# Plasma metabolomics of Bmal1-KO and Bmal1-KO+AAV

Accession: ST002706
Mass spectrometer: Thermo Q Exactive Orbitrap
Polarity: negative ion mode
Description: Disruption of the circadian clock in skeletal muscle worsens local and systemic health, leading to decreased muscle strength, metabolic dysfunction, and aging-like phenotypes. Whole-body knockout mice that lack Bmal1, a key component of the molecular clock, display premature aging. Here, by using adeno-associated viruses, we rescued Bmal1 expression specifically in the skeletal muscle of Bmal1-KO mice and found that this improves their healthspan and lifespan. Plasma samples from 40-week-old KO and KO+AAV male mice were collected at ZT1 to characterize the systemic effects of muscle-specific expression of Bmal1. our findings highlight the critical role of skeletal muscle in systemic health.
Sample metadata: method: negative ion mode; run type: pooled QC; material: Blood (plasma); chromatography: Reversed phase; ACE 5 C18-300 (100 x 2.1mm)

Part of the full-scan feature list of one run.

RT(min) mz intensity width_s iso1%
0.68 810.076 7.3e4 2 -
0.68 852.557 7.2e4 1 -
0.68 702.113 6.9e4 2 -
0.68 972.057 6.5e4 2 -
0.68 940.610 6.3e4 1 -
0.68 128.959 6.2e4 2 -
0.68 714.536 6.1e4 2 -
0.68 880.610 5.6e4 2 -
0.68 844.069 5.5e4 1 -
0.68 930.078 5.5e4 2 52
0.68 834.537 5.1e4 1 -
0.68 949.093 5.0e4 1 -
0.68 319.023 3.7e4 3 -
0.68 310.999 2.8e4 2 -
0.68 782.525 2.5e4 2 -
0.68 644.002 1.7e5 3 -
0.68 215.010 1.6e5 4 -
0.68 888.098 1.5e5 2 -
0.68 759.063 1.2e5 2 -
0.68 741.042 1.2e5 1 -
0.68 539.975 1.2e5 3 -
0.68 147.023 1.1e5 3 -
0.68 792.556 1.1e5 2 77
0.68 725.069 1.0e5 1 -
0.68 335.013 9.6e4 3 -
0.68 766.549 8.2e4 2 -
0.68 659.976 7.8e4 1 -
0.68 914.602 7.7e4 2 -
0.68 698.562 7.7e4 2 104
0.68 888.597 7.6e4 2 -
0.68 937.018 6.9e4 1 -
0.68 800.544 6.8e4 1 -
0.68 974.601 6.7e4 2 -
0.68 861.042 4.0e4 1 -
0.68 384.935 3.4e4 2 -
0.68 646.549 3.1e4 2 -
0.68 672.056 3.0e4 2 -
0.68 208.989 2.2e4 1 -
0.68 443.045 1.7e5 2 -
0.68 406.005 1.6e5 3 -
0.68 507.027 1.6e5 3 -
0.68 387.027 1.4e5 3 -
0.68 852.057 1.4e5 2 -
0.68 266.010 1.2e5 3 -
0.68 921.044 1.2e5 2 -
0.68 777.083 1.2e5 2 -
0.68 802.589 1.1e5 2 55
0.68 956.085 1.1e5 2 -
0.68 742.090 1.1e5 2 114
0.68 804.135 1.1e5 2 -
0.68 973.061 1.1e5 2 -
0.68 455.013 9.9e4 2 -
0.68 724.068 9.9e4 1 -
0.68 627.025 9.3e4 3 -
0.68 816.017 9.1e4 2 -
0.68 708.596 9.0e4 3 89
0.68 826.550 8.9e4 1 83
0.68 854.605 8.8e4 1 56
0.68 870.575 8.8e4 2 -
0.68 301.977 8.7e4 3 -
0.68 878.562 8.7e4 2 67
0.68 575.013 8.4e4 2 -
0.68 764.003 8.0e4 3 -
0.68 868.030 7.8e4 1 69
0.68 896.083 7.5e4 1 87
0.68 728.964 6.9e4 2 -
0.68 258.986 6.5e4 4 -
0.68 504.937 6.4e4 1 -
0.68 748.530 6.4e4 1 -
0.68 672.555 6.2e4 2 96
0.68 835.087 5.5e4 2 -
0.68 956.584 5.3e4 1 -
0.68 656.582 5.2e4 1 113
0.68 856.148 5.2e4 2 -
0.68 642.999 5.0e4 2 -
0.68 775.584 2.6e4 1 -
0.69 905.070 1.6e5 2 -
0.69 800.044 1.5e5 2 -
0.69 530.098 1.5e5 3 -
0.69 752.123 1.4e5 3 -
0.69 611.052 1.3e5 3 -
0.69 647.093 1.3e5 2 -
0.69 904.071 1.2e5 2 63
0.69 663.067 1.2e5 2 -
0.69 690.575 1.1e5 2 74
0.69 685.135 1.1e5 3 -
0.69 844.570 9.3e4 1 94
0.69 818.563 9.0e4 2 112
0.69 872.122 8.9e4 2 -
0.69 776.084 8.9e4 1 -
0.69 706.549 8.7e4 2 115
0.69 828.096 8.4e4 2 109
0.69 924.135 7.7e4 1 -
0.69 846.615 7.4e4 2 89
0.69 631.120 7.4e4 2 -
0.69 881.109 7.3e4 1 -
0.69 786.617 6.9e4 2 -
0.69 897.082 6.9e4 1 -
0.69 726.615 6.8e4 2 -
0.69 760.111 6.0e4 2 139
0.69 906.614 5.7e4 2 -
0.69 792.057 5.4e4 2 -
0.69 282.998 4.8e4 3 -
0.69 747.028 3.1e4 2 -
0.69 722.523 2.9e4 2 -
0.69 813.125 2.8e4 1 -
0.69 675.105 2.8e4 2 -
0.69 838.627 2.6e4 1 -
0.69 966.615 2.2e4 1 -
0.69 836.083 1.7e5 3 70
0.69 889.097 1.4e5 2 -
0.69 940.110 1.1e5 2 78
0.69 758.563 1.1e5 2 -
0.69 734.603 9.8e4 2 76
0.69 732.557 9.4e4 2 -
0.69 794.103 7.8e4 2 123
0.69 862.090 7.7e4 2 114
0.69 976.147 7.3e4 2 -
0.69 832.992 6.9e4 3 -
0.69 737.149 6.7e4 1 -
0.69 317.009 6.6e4 2 -
0.69 690.076 6.5e4 2 -
0.69 617.147 6.2e4 2 -
0.69 880.109 5.1e4 1 -
0.69 779.133 2.8e4 2 -
0.69 708.095 2.7e4 1 -
0.69 724.569 1.5e5 2 -
0.69 598.085 1.5e5 3 -
0.69 873.125 1.3e5 2 -
0.69 957.084 9.9e4 2 -
0.69 679.041 8.3e4 2 -
0.69 751.075 8.1e4 2 -
0.69 740.543 7.5e4 2 -
0.69 664.569 6.8e4 2 -
0.69 770.099 6.3e4 2 -
0.69 992.119 6.1e4 1 -
0.69 700.609 6.1e4 1 -
0.69 812.624 6.1e4 1 -
0.69 914.101 5.3e4 2 -
0.69 857.149 4.8e4 1 -
0.69 474.078 2.9e4 1 -
0.70 595.078 1.5e5 3 -
0.70 776.583 1.5e5 2 -
0.70 250.036 1.4e5 3 -
0.70 565.134 1.3e5 3 -
0.70 579.105 1.2e5 2 -
0.70 511.118 9.7e4 1 -
0.70 805.137 9.5e4 2 -
0.70 783.068 8.1e4 2 -
0.70 616.143 6.4e4 2 -
0.70 531.099 5.9e4 2 -
0.70 726.118 5.4e4 2 -
0.70 675.113 2.4e4 1 -
0.70 514.124 2.3e4 1 -
0.70 564.133 1.2e5 2 -
0.70 684.135 1.2e5 2 -
0.70 682.588 8.7e4 1 -
0.70 699.109 8.1e4 2 -
0.70 615.061 6.6e4 2 -
0.70 736.148 6.2e4 1 -
0.70 146.009 5.0e4 3 -
0.70 788.162 2.6e4 1 -
0.70 243.013 7.8e4 3 -
0.70 317.966 7.2e4 2 -
0.70 237.005 4.5e4 2 -
0.71 265.952 1.5e5 2 -
0.71 369.980 9.6e4 2 -
0.71 385.954 9.4e4 2 -
0.71 428.146 8.2e4 1 -
0.71 521.068 7.8e4 1 -
0.71 302.963 7.3e4 4 -
0.71 280.071 7.0e4 2 -
0.71 555.123 5.9e4 1 -
0.71 228.057 5.1e4 2 -
0.71 534.131 4.7e4 1 -
0.71 589.056 4.6e4 1 -
0.71 563.129 4.2e4 2 -
0.71 495.132 2.3e4 1 -
0.71 376.132 1.5e5 2 -
0.71 392.106 1.5e5 2 -
0.71 444.119 1.1e5 2 -
0.71 362.117 1.0e5 2 -
0.71 264.097 9.9e4 1 -
0.71 378.091 9.5e4 2 -
0.71 496.133 8.0e4 1 -
0.71 430.104 7.4e4 1 -
0.71 548.146 7.0e4 1 -
0.71 332.084 6.8e4 2 -
0.71 375.131 6.8e4 1 -
0.71 414.130 6.6e4 1 -
0.71 537.041 6.1e4 1 -
0.71 316.111 5.3e4 1 -
0.71 623.107 5.3e4 1 -
0.71 333.940 5.1e4 1 -
0.71 482.118 4.8e4 1 -
0.71 657.043 4.1e4 1 -
0.71 550.104 3.9e4 1 -
0.71 427.145 3.6e4 1 -
0.71 434.120 2.8e4 1 -
0.71 258.089 1.7e5 2 -
